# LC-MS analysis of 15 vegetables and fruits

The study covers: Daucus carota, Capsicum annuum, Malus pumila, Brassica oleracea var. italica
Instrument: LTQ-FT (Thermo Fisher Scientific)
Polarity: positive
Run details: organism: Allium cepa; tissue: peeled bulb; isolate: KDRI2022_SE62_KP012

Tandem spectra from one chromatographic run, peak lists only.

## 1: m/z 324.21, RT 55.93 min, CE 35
strong (>30%): 268.10
weak (<5%): 212.11

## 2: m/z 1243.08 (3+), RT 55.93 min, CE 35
strong (>30%): 1040.52 1166.31 1204.15
medium (5-30%): 888.76 1067.33 1185.53 1208.09 1227.70 1690.73 1749.71

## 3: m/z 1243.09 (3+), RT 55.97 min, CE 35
strong (>30%): 1166.36 1204.33 1208.00 1354.01 1411.73 1446.54 1488.55 1580.08
medium (5-30%): 938.05 1470.67

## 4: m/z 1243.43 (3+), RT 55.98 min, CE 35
strong (>30%): 834.43 1204.08 1207.98 1446.64
medium (5-30%): 904.42 1166.55 1185.59 1482.71 1707.80 1988.98

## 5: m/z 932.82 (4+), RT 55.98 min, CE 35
strong (>30%): 798.06 834.72 896.68 903.73 904.39 941.40 1066.66 1123.11 1208.61 1213.73

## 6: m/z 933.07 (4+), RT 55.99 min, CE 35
strong (>30%): 903.42 941.40 942.06 1035.79 1122.75 1166.80 1204.43 1208.21 1271.36
medium (5-30%): 997.03

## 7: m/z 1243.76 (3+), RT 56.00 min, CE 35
strong (>30%): 1204.40 1446.70
medium (5-30%): 834.45 904.42 1166.54 1185.48 1186.28 1207.75 1208.39 1271.39

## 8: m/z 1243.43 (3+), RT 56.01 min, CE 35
strong (>30%): 1204.24
medium (5-30%): 719.72 834.21 904.48 1166.40 1185.60 1208.08 1311.73 1580.22 1707.60

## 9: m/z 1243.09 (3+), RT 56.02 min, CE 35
strong (>30%): 834.12 933.27 1023.14 1048.06 1167.99 1185.22 1206.36 1207.72 1446.48 1469.82

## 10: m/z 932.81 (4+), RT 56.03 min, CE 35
strong (>30%): 623.20 941.60 959.26 980.92 1065.47 1186.14 1204.62 1208.10 1214.23 1270.34

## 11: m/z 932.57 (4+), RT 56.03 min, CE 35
strong (>30%): 700.10 982.18 1013.94 1196.60
medium (5-30%): 510.03 712.31 756.15 819.87 847.43 868.41

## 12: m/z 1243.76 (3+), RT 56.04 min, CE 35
strong (>30%): 1204.52 1207.82
medium (5-30%): 834.67 904.56 1151.47 1185.61 1311.68 1312.74 1412.33 1707.56

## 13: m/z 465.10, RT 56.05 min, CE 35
strong (>30%): 303.02

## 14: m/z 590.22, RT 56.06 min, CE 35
strong (>30%): 265.07 515.19
medium (5-30%): 229.95 247.02 247.98 326.21 377.13 419.99 572.17
weak (<5%): 543.99

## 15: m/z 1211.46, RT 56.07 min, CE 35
strong (>30%): 798.50 904.04 934.02 951.83 961.43 975.15 1052.32 1094.62 1122.57 1185.41

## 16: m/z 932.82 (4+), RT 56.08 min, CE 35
strong (>30%): 451.26 840.30 982.27 996.57 1035.37 1095.51 1204.49 1208.34 1353.59 1792.84

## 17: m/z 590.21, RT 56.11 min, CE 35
strong (>30%): 265.02 515.23
medium (5-30%): 229.95 247.29 248.07 326.16 377.01 572.18
weak (<5%): 331.03 478.30

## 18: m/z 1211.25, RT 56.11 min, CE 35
strong (>30%): 388.78 454.33 798.71 902.87 904.48 933.68 1122.42 1166.75 1178.95 1192.91

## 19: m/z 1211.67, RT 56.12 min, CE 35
strong (>30%): 453.84 736.18 737.51 799.29 960.96 1122.35 1123.13 1146.32 1165.64 1167.04

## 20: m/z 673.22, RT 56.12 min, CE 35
strong (>30%): 356.50 378.10 383.87 570.80 592.09 624.87 645.58 647.67 654.53 655.19

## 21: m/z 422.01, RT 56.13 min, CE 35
strong (>30%): 161.91 299.98 403.52 404.20
medium (5-30%): 268.05 331.75 371.73 390.02 391.84 393.10

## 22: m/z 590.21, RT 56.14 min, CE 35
strong (>30%): 265.01 515.10
medium (5-30%): 230.05 247.07 247.97 313.23 326.01 331.10 377.16 572.11

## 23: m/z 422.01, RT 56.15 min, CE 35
strong (>30%): 161.90 403.60 404.30
medium (5-30%): 291.75 300.01 331.84 354.49 358.08 373.06 375.22

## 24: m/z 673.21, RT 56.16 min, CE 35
strong (>30%): 654.82
medium (5-30%): 271.35 371.25 381.05 446.71 571.96 613.80 629.20 634.67 659.55

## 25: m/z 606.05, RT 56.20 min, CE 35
strong (>30%): 458.98 588.02
medium (5-30%): 312.98 346.96 444.05 475.88 476.98 531.01
weak (<5%): 280.95 282.90

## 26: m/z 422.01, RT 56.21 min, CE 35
strong (>30%): 162.03 403.70
medium (5-30%): 144.88 166.98 297.80 299.90 331.93 347.08 349.86 377.20

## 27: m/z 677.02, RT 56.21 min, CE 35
strong (>30%): 430.52 448.88 455.52 540.31 587.00 614.58 617.13 659.10 659.70
medium (5-30%): 496.18

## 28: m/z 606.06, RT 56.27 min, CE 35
strong (>30%): 458.99 475.94 588.00
medium (5-30%): 312.99 346.99 444.05 477.01 530.93
weak (<5%): 283.17 315.12

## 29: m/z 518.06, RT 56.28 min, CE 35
strong (>30%): 388.93
medium (5-30%): 176.99 210.87 250.84 307.01 314.78 442.87
weak (<5%): 219.06 483.08 500.11

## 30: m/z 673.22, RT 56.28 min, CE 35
strong (>30%): 383.17 486.04 492.72 511.27 543.02 609.68 655.18 655.95 658.05 672.83

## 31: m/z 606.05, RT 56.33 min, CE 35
strong (>30%): 458.99 475.91 588.04
medium (5-30%): 282.89 346.79 443.75 476.94 530.90 547.11 548.14

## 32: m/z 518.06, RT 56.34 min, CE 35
strong (>30%): 210.93 388.98 443.05
medium (5-30%): 177.00 219.14 251.06 306.24 314.85 482.47 499.96

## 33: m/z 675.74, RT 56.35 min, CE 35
strong (>30%): 358.32 428.24 429.59 499.21 529.34 577.25 582.79 590.54 647.56 657.17

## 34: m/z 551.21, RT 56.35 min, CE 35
strong (>30%): 504.90 515.16 532.84 533.44
medium (5-30%): 420.98 460.59 475.11 513.37 519.12 539.74

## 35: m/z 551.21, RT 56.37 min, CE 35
strong (>30%): 532.79
medium (5-30%): 275.14 371.01 422.07 454.97 497.12 514.62 515.35 519.12 541.71

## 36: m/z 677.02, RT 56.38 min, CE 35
strong (>30%): 308.19 353.51 513.26 539.14 590.45 612.28 616.83 631.12 636.10 658.41

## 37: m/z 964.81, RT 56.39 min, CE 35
strong (>30%): 328.16 834.75 894.36 911.62
medium (5-30%): 763.15 839.87 889.01

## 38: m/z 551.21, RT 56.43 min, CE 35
strong (>30%): 515.00 532.76
medium (5-30%): 263.13 379.32 421.07 449.73 479.01 497.09 507.12 519.01

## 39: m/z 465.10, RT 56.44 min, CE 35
strong (>30%): 303.05

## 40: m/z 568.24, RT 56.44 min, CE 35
strong (>30%): 533.07 550.88
medium (5-30%): 262.96 313.10 360.37 479.30 497.07 514.93 532.43 549.92

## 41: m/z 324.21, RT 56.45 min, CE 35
strong (>30%): 268.13
weak (<5%): 212.01

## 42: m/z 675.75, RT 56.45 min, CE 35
strong (>30%): 626.70 657.30
medium (5-30%): 311.81 477.35 534.59 587.04 595.25 601.03 616.33 637.81

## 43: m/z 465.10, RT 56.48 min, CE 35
strong (>30%): 303.05

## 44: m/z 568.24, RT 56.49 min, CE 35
strong (>30%): 262.80 550.79
medium (5-30%): 463.37 478.92 496.76 514.45 515.17 532.23 533.00 550.11

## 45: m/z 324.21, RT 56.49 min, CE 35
strong (>30%): 268.15
weak (<5%): 212.11 306.20

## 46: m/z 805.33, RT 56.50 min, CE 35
strong (>30%): 643.14 773.30
medium (5-30%): 611.26
weak (<5%): 490.12

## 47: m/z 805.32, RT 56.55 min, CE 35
strong (>30%): 611.25 643.12 773.38
medium (5-30%): 772.76
weak (<5%): 357.00 487.17 489.86 786.80

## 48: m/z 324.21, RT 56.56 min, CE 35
strong (>30%): 268.11
weak (<5%): 212.00

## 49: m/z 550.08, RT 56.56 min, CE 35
strong (>30%): 348.13 413.09 477.94 517.95
medium (5-30%): 219.07 388.86 420.86 444.16 531.91
weak (<5%): 453.14

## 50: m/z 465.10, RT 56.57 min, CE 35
strong (>30%): 303.03

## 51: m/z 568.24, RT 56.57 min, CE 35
strong (>30%): 515.07 532.97 550.26 550.92
medium (5-30%): 262.81 461.37 476.95 477.97 497.19 538.21

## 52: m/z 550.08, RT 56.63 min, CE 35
strong (>30%): 348.00 412.98 477.87 517.92
medium (5-30%): 219.03 389.00 420.82 443.87 453.10
weak (<5%): 532.16

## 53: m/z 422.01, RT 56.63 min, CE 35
strong (>30%): 161.90 403.89
medium (5-30%): 218.93 232.14 330.36 356.74 376.25 403.05 404.79 413.17

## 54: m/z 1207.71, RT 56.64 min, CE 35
strong (>30%): 876.75 960.44 1122.57 1123.36
medium (5-30%): 554.30 658.11 779.64 945.02 1162.59 1193.41

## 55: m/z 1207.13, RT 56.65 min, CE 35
strong (>30%): 508.51 545.02 854.95 975.78 1102.58 1188.33
medium (5-30%): 932.89 1002.98

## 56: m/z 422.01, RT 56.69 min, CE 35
strong (>30%): 162.03 403.97
medium (5-30%): 237.07 291.82 334.15 355.29 358.10 364.07 372.17 403.32

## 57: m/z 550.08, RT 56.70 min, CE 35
strong (>30%): 348.06 413.01 477.99 517.98
medium (5-30%): 219.12 388.84 444.04
weak (<5%): 348.96 420.62 453.04

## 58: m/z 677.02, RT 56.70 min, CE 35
strong (>30%): 452.37 475.21 544.36 545.35 641.28 643.66 653.83 656.68 658.60 659.24

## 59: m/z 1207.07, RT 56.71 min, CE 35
strong (>30%): 591.27 911.38 1022.83 1054.20 1128.19 1187.46
medium (5-30%): 1030.03

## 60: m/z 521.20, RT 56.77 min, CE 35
strong (>30%): 431.04
medium (5-30%): 415.84 431.95
weak (<5%): 391.87 485.02 502.75 503.37

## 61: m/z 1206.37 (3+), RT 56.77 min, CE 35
strong (>30%): 1159.31 1161.59 1280.88

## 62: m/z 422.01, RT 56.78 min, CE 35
strong (>30%): 162.00 403.88
medium (5-30%): 345.30 356.97 358.01 371.91 375.51 391.42 402.84 405.06

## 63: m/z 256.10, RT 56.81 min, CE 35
strong (>30%): 165.94 228.11 238.03
medium (5-30%): 126.99 130.04 142.01 210.07 239.17
weak (<5%): 171.99 226.02

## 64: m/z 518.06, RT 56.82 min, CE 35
strong (>30%): 412.95
medium (5-30%): 388.90
weak (<5%): 218.98 442.99

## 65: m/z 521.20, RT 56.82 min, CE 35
strong (>30%): 431.03
medium (5-30%): 414.11 416.05
weak (<5%): 391.87 413.09 415.09 432.18 502.72

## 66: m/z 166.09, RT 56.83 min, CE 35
strong (>30%): 119.88

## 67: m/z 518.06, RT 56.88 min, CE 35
strong (>30%): 413.04
medium (5-30%): 388.82
weak (<5%): 219.08

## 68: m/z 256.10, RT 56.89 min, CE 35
strong (>30%): 166.00
medium (5-30%): 129.93 210.07 228.10 238.04
weak (<5%): 126.94 141.94 208.10 212.02 239.19

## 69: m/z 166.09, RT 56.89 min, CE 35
strong (>30%): 119.93

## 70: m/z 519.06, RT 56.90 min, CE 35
strong (>30%): 413.98
medium (5-30%): 389.87 412.98
weak (<5%): 284.01 389.04

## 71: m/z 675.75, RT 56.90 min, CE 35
strong (>30%): 271.18 403.03 511.43 527.36 547.78 585.28 602.70 625.25 642.23 644.01

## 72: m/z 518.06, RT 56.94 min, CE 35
strong (>30%): 412.99
medium (5-30%): 388.94
weak (<5%): 219.12

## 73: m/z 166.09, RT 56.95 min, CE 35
strong (>30%): 119.91

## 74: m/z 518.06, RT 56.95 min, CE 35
strong (>30%): 413.13 414.13
medium (5-30%): 389.94
weak (<5%): 219.12 349.11 388.96

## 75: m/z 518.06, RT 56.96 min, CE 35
strong (>30%): 412.99 414.94
medium (5-30%): 390.91
weak (<5%): 219.10 285.88 390.12 502.22

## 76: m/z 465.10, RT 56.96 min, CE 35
strong (>30%): 303.03

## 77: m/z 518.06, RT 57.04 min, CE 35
strong (>30%): 413.03 414.97
medium (5-30%): 391.12
weak (<5%): 218.95 390.49

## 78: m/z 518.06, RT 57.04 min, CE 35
strong (>30%): 414.07
medium (5-30%): 389.95 413.00
weak (<5%): 219.01 388.85

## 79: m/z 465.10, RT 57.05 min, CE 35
strong (>30%): 303.04
weak (<5%): 334.99

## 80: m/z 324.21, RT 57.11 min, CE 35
strong (>30%): 268.11
weak (<5%): 211.97

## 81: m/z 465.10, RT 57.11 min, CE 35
strong (>30%): 303.08

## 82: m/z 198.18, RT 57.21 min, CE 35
strong (>30%): 68.87 82.93 94.94 96.98 106.94 110.96 120.98 151.95 170.06 180.02

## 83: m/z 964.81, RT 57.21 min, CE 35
strong (>30%): 309.27 780.38 803.57 830.66 834.88 952.51

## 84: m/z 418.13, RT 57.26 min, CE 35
strong (>30%): 371.97 399.87
medium (5-30%): 328.11 351.18 355.15
weak (<5%): 310.15 337.35 369.26 382.09 383.24

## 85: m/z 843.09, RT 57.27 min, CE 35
strong (>30%): 632.92 695.38 784.16 822.42
medium (5-30%): 573.20 577.61 705.12 778.98 825.12 843.02

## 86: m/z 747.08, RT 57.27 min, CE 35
strong (>30%): 601.49 628.33 683.60 698.51 704.36 706.89 710.86 728.30 731.42 735.86

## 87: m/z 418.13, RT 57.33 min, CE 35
strong (>30%): 372.01 399.89
medium (5-30%): 328.08 399.21
weak (<5%): 310.08 353.86 355.10

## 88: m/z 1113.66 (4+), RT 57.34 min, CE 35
strong (>30%): 915.13 984.05 1048.73 1094.95 1095.91 1098.25 1271.51 1272.57 1312.81 1335.93

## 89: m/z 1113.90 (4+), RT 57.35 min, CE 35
strong (>30%): 558.95 902.22 948.43 1084.53 1093.87
medium (5-30%): 1441.92

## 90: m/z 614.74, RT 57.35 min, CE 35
strong (>30%): 382.23 427.41 456.06 511.89 516.99 526.63 530.36 573.08 596.87 599.82

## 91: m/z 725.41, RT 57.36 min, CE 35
strong (>30%): 707.15
medium (5-30%): 563.12 593.24 600.19 627.05 651.32 652.08 653.62 671.49 707.83

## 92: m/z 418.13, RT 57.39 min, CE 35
strong (>30%): 371.97 400.00
medium (5-30%): 327.99 399.33
weak (<5%): 310.18 353.98 355.28

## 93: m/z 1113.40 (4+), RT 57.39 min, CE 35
strong (>30%): 694.58 805.40 836.70 946.60 1093.56 1099.24 1299.84 1362.30 1736.68
medium (5-30%): 1050.20

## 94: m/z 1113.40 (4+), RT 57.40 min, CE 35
strong (>30%): 997.42 1029.81 1349.01
medium (5-30%): 882.76 1085.33

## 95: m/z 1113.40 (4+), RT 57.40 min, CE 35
strong (>30%): 771.04 937.74 1094.06 1344.78 1610.14
medium (5-30%): 819.05 1301.51 1442.91 1443.59 1645.17

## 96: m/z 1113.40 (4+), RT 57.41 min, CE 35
strong (>30%): 1251.14 1275.85
medium (5-30%): 580.91 802.32 956.89 1008.02 1252.58 1666.23 1729.04
weak (<5%): 692.04

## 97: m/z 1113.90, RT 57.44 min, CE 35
strong (>30%): 657.23 904.44 970.89 984.08 1091.55 1093.56
medium (5-30%): 933.37 1008.18

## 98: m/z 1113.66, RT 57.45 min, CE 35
strong (>30%): 967.01
medium (5-30%): 843.75 1059.17

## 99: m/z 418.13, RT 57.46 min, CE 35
strong (>30%): 372.98 400.91
medium (5-30%): 329.09 355.05 371.99 400.26
weak (<5%): 311.21 328.13 337.28 369.20

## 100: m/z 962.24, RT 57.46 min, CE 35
strong (>30%): 831.44 871.51 910.64 912.34 939.76 943.95 950.28
medium (5-30%): 610.41
